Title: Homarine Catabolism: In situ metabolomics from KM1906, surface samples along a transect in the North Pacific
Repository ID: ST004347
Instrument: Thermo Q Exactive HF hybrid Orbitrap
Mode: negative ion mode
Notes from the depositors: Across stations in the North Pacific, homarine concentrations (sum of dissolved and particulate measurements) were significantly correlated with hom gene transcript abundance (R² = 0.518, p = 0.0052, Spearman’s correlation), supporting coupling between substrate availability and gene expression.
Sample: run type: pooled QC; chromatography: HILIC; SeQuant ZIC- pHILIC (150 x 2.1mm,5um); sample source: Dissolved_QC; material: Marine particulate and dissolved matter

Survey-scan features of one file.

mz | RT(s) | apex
61.018 | 874 | 6.2e5
61.996 | 875 | 9.5e5
91.029 | 876 | 6.6e5
131.036 | 876 | 4.0e5
216.909 | 877 | 2.7e6
174.937 | 877 | 1.6e6
61.017 | 877 | 7.8e5
214.082 | 877 | 3.7e5
214.081 | 878 | 3.5e5
118.941 | 880 | 1.1e6
252.915 | 880 | 5.3e5
348.903 | 880 | 3.4e5
270.926 | 881 | 1.1e6
106.040 | 883 | 3.9e6
61.987 | 883 | 1.4e6
107.035 | 883 | 1.1e6
109.040 | 883 | 9.1e5
83.024 | 883 | 7.4e5
132.056 | 883 | 7.1e5
145.051 | 883 | 5.0e5
163.062 | 883 | 3.4e5
136.051 | 883 | 3.4e5
172.957 | 887 | 2.3e6
61.987 | 891 | 1.4e6
116.928 | 891 | 3.6e5
232.925 | 892 | 3.8e5
154.947 | 895 | 7.7e5
61.017 | 896 | 7.3e5
90.970 | 897 | 4.9e5
61.987 | 902 | 1.3e6
95.979 | 907 | 5.1e5
106.040 | 913 | 4.0e6
109.040 | 913 | 1.3e6
83.024 | 913 | 1.1e6
107.035 | 913 | 1.0e6
136.051 | 913 | 4.6e5
68.013 | 913 | 4.5e5
132.056 | 917 | 5.8e5
92.024 | 917 | 4.9e5
65.013 | 917 | 4.1e5
122.035 | 917 | 3.4e5
61.987 | 920 | 1.1e6
107.036 | 921 | 5.4e5
61.017 | 923 | 5.4e5
61.987 | 925 | 1.1e6
61.996 | 927 | 6.9e5
91.029 | 929 | 5.9e5
145.051 | 929 | 4.7e5
272.884 | 929 | 4.7e5
92.024 | 929 | 4.0e5
61.001 | 933 | 3.7e5
61.987 | 934 | 1.2e6
145.051 | 936 | 5.0e5
148.051 | 936 | 4.0e5
120.056 | 936 | 3.8e5
131.036 | 936 | 3.4e5
109.040 | 940 | 1.1e6
107.035 | 940 | 8.7e5
83.024 | 940 | 6.2e5
136.051 | 940 | 3.5e5
61.987 | 941 | 1.2e6
76.969 | 953 | 7.3e5
61.987 | 954 | 1.1e6
95.979 | 956 | 4.2e5
61.017 | 959 | 9.2e5
214.082 | 959 | 3.4e5
61.996 | 960 | 6.4e5
90.970 | 960 | 4.7e5
107.035 | 961 | 9.6e5
145.051 | 961 | 4.3e5
120.056 | 961 | 3.5e5
61.018 | 971 | 4.1e5
61.017 | 973 | 7.3e5
95.979 | 975 | 3.9e5
90.970 | 976 | 4.2e5
209.009 | 984 | 5.5e5
194.906 | 989 | 1.6e6
116.928 | 992 | 2.1e6
61.017 | 994 | 4.9e5
90.970 | 994 | 4.9e5
214.081 | 998 | 3.7e5
107.035 | 999 | 1.4e6
145.051 | 999 | 5.9e5
131.036 | 999 | 3.9e5
134.035 | 999 | 3.8e5
120.056 | 999 | 3.8e5
214.080 | 1004 | 3.8e5
148.051 | 1006 | 3.9e5
109.040 | 1007 | 1.5e6
83.024 | 1007 | 1.2e6
136.051 | 1007 | 5.0e5
92.024 | 1007 | 4.5e5
68.013 | 1007 | 4.4e5
65.013 | 1007 | 4.0e5
122.035 | 1007 | 3.7e5
82.029 | 1007 | 3.3e5
61.987 | 1007 | 1.2e6
61.996 | 1007 | 8.1e5
107.036 | 1008 | 8.6e5
61.987 | 1019 | 1.1e6
95.979 | 1019 | 4.4e5
61.017 | 1023 | 3.8e5
61.017 | 1027 | 5.8e5
61.987 | 1028 | 1.2e6
61.017 | 1035 | 3.5e5
61.987 | 1039 | 1.1e6
83.024 | 1041 | 1.1e6
92.024 | 1041 | 4.4e5
106.040 | 1042 | 5.4e6
132.056 | 1042 | 1.2e6
105.045 | 1042 | 5.2e5
120.056 | 1042 | 5.1e5
130.040 | 1042 | 4.4e5
122.035 | 1042 | 4.0e5
150.067 | 1042 | 3.5e5
107.036 | 1043 | 6.5e5
68.013 | 1044 | 5.0e5
65.013 | 1044 | 4.3e5
82.029 | 1044 | 3.6e5
107.035 | 1045 | 1.7e6
109.040 | 1045 | 1.5e6
91.029 | 1045 | 8.9e5
145.051 | 1045 | 7.3e5
148.051 | 1045 | 6.5e5
136.051 | 1045 | 4.9e5
134.035 | 1045 | 4.2e5
118.040 | 1045 | 4.1e5
159.067 | 1045 | 3.5e5
157.051 | 1045 | 3.5e5
132.056 | 1046 | 1.1e6
131.035 | 1046 | 5.3e5
122.035 | 1046 | 4.9e5
163.062 | 1046 | 4.7e5
133.051 | 1046 | 3.5e5
175.062 | 1046 | 3.5e5
121.051 | 1046 | 3.4e5
61.987 | 1047 | 1.2e6
61.017 | 1049 | 6.1e5
90.970 | 1049 | 5.0e5
61.987 | 1050 | 1.2e6
162.960 | 1053 | 5.5e5
61.017 | 1054 | 5.0e5
61.018 | 1055 | 4.2e5
83.024 | 1059 | 1.1e6
109.040 | 1059 | 1.1e6
116.928 | 1063 | 8.1e5
132.056 | 1063 | 7.5e5
61.017 | 1063 | 7.0e5
116.928 | 1070 | 6.8e5
61.017 | 1071 | 4.6e5
394.847 | 1072 | 3.7e5
78.958 | 1073 | 4.7e5
260.874 | 1074 | 2.9e6
316.870 | 1074 | 8.0e5
478.791 | 1074 | 7.8e5
500.774 | 1074 | 5.7e5
158.008 | 1074 | 4.7e5
214.082 | 1074 | 3.9e5
522.756 | 1074 | 3.6e5
238.892 | 1075 | 3.0e7
158.925 | 1075 | 1.8e6
96.959 | 1075 | 1.1e6
61.987 | 1075 | 1.0e6
118.941 | 1075 | 2.2e6
271.865 | 1075 | 4.3e5
61.996 | 1076 | 8.7e5
80.964 | 1076 | 6.6e5
282.856 | 1078 | 9.5e5
135.944 | 1078 | 5.0e5
122.035 | 1078 | 3.7e5
61.017 | 1080 | 5.3e5
61.987 | 1082 | 1.2e6
107.035 | 1083 | 1.2e6
61.987 | 1087 | 1.2e6
116.928 | 1087 | 7.0e5
61.987 | 1090 | 1.2e6
91.029 | 1091 | 7.8e5
90.970 | 1092 | 5.0e5
122.035 | 1092 | 3.6e5
106.040 | 1093 | 4.1e6
109.040 | 1093 | 1.4e6
83.024 | 1093 | 1.2e6
68.013 | 1093 | 6.4e5
145.051 | 1093 | 5.9e5
136.051 | 1093 | 5.3e5
92.024 | 1093 | 4.7e5
148.051 | 1093 | 4.4e5
82.029 | 1093 | 3.7e5
66.009 | 1093 | 3.5e5
134.035 | 1093 | 3.4e5
61.987 | 1099 | 1.1e6
61.017 | 1100 | 6.4e5
105.045 | 1101 | 3.6e5
61.987 | 1103 | 1.2e6
318.859 | 1104 | 6.1e5
91.029 | 1105 | 7.0e5
120.056 | 1106 | 3.9e5
61.996 | 1106 | 6.6e5
107.036 | 1108 | 4.4e5
90.970 | 1113 | 5.3e5
65.013 | 1114 | 5.3e5
61.987 | 1116 | 1.2e6
61.017 | 1120 | 5.2e5
232.925 | 1124 | 4.5e5
61.996 | 1128 | 7.2e5
136.051 | 1128 | 3.5e5
116.928 | 1129 | 6.2e5
95.979 | 1130 | 4.6e5
107.035 | 1131 | 1.0e6
61.987 | 1136 | 1.3e6
92.024 | 1136 | 4.7e5
163.062 | 1136 | 3.7e5
61.996 | 1139 | 7.5e5
116.928 | 1142 | 6.7e5
172.957 | 1143 | 2.7e6
136.051 | 1144 | 4.2e5
122.035 | 1144 | 3.4e5
61.987 | 1146 | 1.2e6
61.987 | 1150 | 1.2e6
61.017 | 1150 | 5.8e5
91.021 | 1151 | 3.7e5
109.040 | 1153 | 1.3e6
68.013 | 1153 | 5.7e5
122.035 | 1153 | 4.0e5
134.035 | 1153 | 3.5e5
61.987 | 1154 | 1.3e6
61.996 | 1156 | 6.6e5
100.985 | 1156 | 4.7e5
148.051 | 1156 | 3.6e5
61.987 | 1157 | 1.2e6
68.013 | 1158 | 3.4e5
156.943 | 1161 | 3.8e5
61.018 | 1167 | 4.1e5
154.947 | 1171 | 8.9e5
109.040 | 1177 | 7.5e5
90.970 | 1179 | 5.8e5
83.024 | 1181 | 1.0e6
61.987 | 1183 | 1.2e6
100.985 | 1187 | 4.6e5
61.017 | 1191 | 5.8e5
107.035 | 1192 | 1.4e6
132.056 | 1192 | 7.9e5
91.029 | 1192 | 7.1e5
120.056 | 1192 | 3.7e5
122.035 | 1192 | 3.7e5
105.045 | 1192 | 3.7e5
131.036 | 1192 | 3.4e5
95.979 | 1194 | 4.5e5
107.036 | 1195 | 6.6e5
61.987 | 1196 | 1.1e6
61.017 | 1198 | 4.9e5
61.996 | 1199 | 7.2e5
90.970 | 1200 | 5.0e5
100.985 | 1206 | 4.5e5
83.024 | 1208 | 1.2e6
109.040 | 1209 | 1.4e6
80.964 | 1209 | 4.8e5
61.987 | 1210 | 1.1e6
90.970 | 1211 | 5.5e5
61.987 | 1215 | 1.1e6
214.081 | 1215 | 3.5e5
61.987 | 1220 | 1.3e6
61.987 | 1225 | 1.1e6
61.017 | 1227 | 4.7e5
61.987 | 1228 | 1.1e6
122.035 | 1229 | 3.6e5
105.045 | 1229 | 3.3e5
61.017 | 1233 | 6.4e5
136.051 | 1235 | 4.9e5
92.024 | 1238 | 4.8e5
90.970 | 1240 | 5.5e5
214.081 | 1240 | 3.5e5
150.067 | 1240 | 3.5e5
109.040 | 1241 | 1.7e6
91.029 | 1241 | 7.7e5
82.029 | 1241 | 5.2e5
61.987 | 1242 | 1.2e6
107.036 | 1242 | 9.4e5
106.040 | 1243 | 4.4e6
92.024 | 1243 | 4.9e5
134.035 | 1243 | 4.4e5
83.024 | 1244 | 1.4e6
107.035 | 1244 | 1.3e6
132.056 | 1244 | 9.1e5
91.029 | 1244 | 9.0e5
122.035 | 1244 | 4.6e5
214.081 | 1246 | 3.5e5
61.987 | 1248 | 1.1e6
115.076 | 1250 | 4.9e5
90.970 | 1251 | 5.2e5
61.987 | 1258 | 1.1e6
61.996 | 1261 | 7.5e5
65.013 | 1263 | 6.4e5
90.970 | 1263 | 4.9e5
107.024 | 1269 | 4.6e5
66.009 | 1269 | 4.6e5
61.987 | 1278 | 1.1e6
90.970 | 1282 | 4.6e5
61.987 | 1283 | 9.9e5
61.018 | 1283 | 4.1e5
61.017 | 1285 | 6.9e5
61.987 | 1286 | 1.1e6
80.964 | 1288 | 6.6e5
91.021 | 1290 | 3.5e5
87.044 | 1298 | 3.8e5
91.029 | 1300 | 6.5e5
61.987 | 1301 | 1.1e6
61.987 | 1304 | 1.0e6
100.985 | 1304 | 8.6e5
109.040 | 1308 | 1.7e6
122.035 | 1308 | 6.0e5
91.029 | 1312 | 1.1e6
